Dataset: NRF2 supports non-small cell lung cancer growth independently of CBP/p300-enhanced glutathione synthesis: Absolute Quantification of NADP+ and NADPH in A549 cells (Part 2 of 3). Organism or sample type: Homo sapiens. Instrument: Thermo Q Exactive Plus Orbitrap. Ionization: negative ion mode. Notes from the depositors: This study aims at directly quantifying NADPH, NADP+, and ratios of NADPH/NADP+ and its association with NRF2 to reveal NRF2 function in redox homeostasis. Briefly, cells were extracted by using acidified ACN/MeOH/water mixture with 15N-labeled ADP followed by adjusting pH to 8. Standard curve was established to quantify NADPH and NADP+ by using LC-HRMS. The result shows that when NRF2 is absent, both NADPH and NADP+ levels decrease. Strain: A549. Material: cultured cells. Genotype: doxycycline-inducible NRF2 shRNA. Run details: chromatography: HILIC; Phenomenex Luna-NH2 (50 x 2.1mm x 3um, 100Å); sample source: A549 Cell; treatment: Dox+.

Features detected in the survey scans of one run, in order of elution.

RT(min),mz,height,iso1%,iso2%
1.35,288.909,6.4e5,-,-
1.35,180.940,4.9e5,7,9
1.35,233.924,4.2e5,-,-
1.35,234.921,4.0e5,-,-
1.35,287.912,2.0e5,-,-
1.35,278.758,2.0e5,-,-
1.35,268.902,1.1e5,-,-
1.35,255.822,9.1e4,-,-
1.35,290.905,8.9e4,-,-
1.35,158.893,7.5e4,-,-
1.35,256.767,7.2e4,-,-
1.35,212.857,7.2e4,-,-
1.36,170.912,1.0e6,-,-
1.36,292.892,2.8e5,-,-
1.36,172.908,1.7e5,-,-
1.36,214.914,1.4e5,-,-
1.36,364.889,1.3e5,-,-
1.36,189.975,9.5e4,-,-
1.36,214.854,7.4e4,-,-
1.37,173.968,1.8e5,-,-
1.37,200.951,1.6e5,-,-
1.37,219.846,1.0e5,-,-
1.37,178.943,1.5e6,5,13
1.37,132.887,1.2e6,10,20
1.37,135.971,8.2e5,-,-
1.37,254.939,8.2e5,-,-
1.37,174.964,6.7e5,-,-
1.37,197.958,5.7e5,-,-
1.37,251.945,5.0e5,-,-
1.37,75.009,4.6e5,-,-
1.37,253.942,4.3e5,-,-
1.37,126.904,3.3e5,-,-
1.37,199.954,3.0e5,-,-
1.37,176.961,2.4e5,-,-
1.37,226.873,2.2e5,-,-
1.37,299.025,2.1e5,-,-
1.37,234.931,1.8e5,-,-
1.37,269.014,1.3e5,-,-
1.37,238.007,1.0e5,-,-
1.37,255.938,8.9e4,-,-
1.37,222.081,8.1e4,-,-
1.37,175.965,8.0e4,-,-
1.37,301.932,7.2e4,-,-
1.38,276.932,1.8e6,-,-
1.38,259.921,1.8e6,10,7
1.38,168.915,1.5e6,2,-
1.38,247.041,1.5e6,-,-
1.38,329.923,1.4e6,-,-
1.38,312.909,1.1e6,23,-
1.38,260.918,1.0e6,-,-
1.38,210.062,6.7e5,-,-
1.38,249.038,5.5e5,-,-
1.38,239.004,5.3e5,-,-
1.38,275.935,4.4e5,-,-
1.38,261.057,3.2e5,-,-
1.38,277.931,2.9e5,13,-
1.38,311.912,2.8e5,-,-
1.38,250.112,2.7e5,19,-
1.38,155.911,2.5e5,-,-
1.38,228.870,2.3e5,-,-
1.38,380.906,2.3e5,-,-
1.38,334.912,2.2e5,-,-
1.38,141.011,2.1e5,-,-
1.38,434.893,2.1e5,-,-
1.38,177.041,1.9e5,-,-
1.38,278.929,1.8e5,-,-
1.38,157.908,1.6e5,-,-
1.38,163.025,1.6e5,-,-
1.38,181.051,1.4e5,-,-
1.38,210.974,1.4e5,-,-
1.38,379.909,1.3e5,-,-
1.38,101.025,1.3e5,-,-
1.38,157.065,1.2e5,-,-
1.38,263.054,1.2e5,-,-
1.38,236.902,1.1e5,-,-
1.38,433.897,1.0e5,-,-
1.38,105.020,1.0e5,-,-
1.38,436.890,1.0e5,-,-
1.38,126.997,9.3e4,-,-
1.38,152.937,8.9e4,-,-
1.38,230.867,8.8e4,-,-
1.38,109.901,7.3e4,-,-
1.38,356.916,7.3e4,-,-
1.38,211.002,7.1e4,-,-
1.38,131.035,7.0e4,-,-
1.38,112.986,1.7e6,3,-
1.38,82.954,1.1e6,-,-
1.38,197.808,6.4e5,-,-
1.38,136.892,5.6e5,-,-
1.38,160.842,5.4e5,-,-
1.38,162.839,4.5e5,-,-
1.38,195.811,4.4e5,-,-
1.38,148.008,4.1e5,-,-
1.38,84.952,3.6e5,-,-
1.38,260.946,2.6e5,-,-
1.38,132.868,2.4e5,-,-
1.38,150.948,2.4e5,-,-
1.38,135.895,1.9e5,-,-
1.38,169.834,1.9e5,-,-
1.38,250.917,1.7e5,-,-
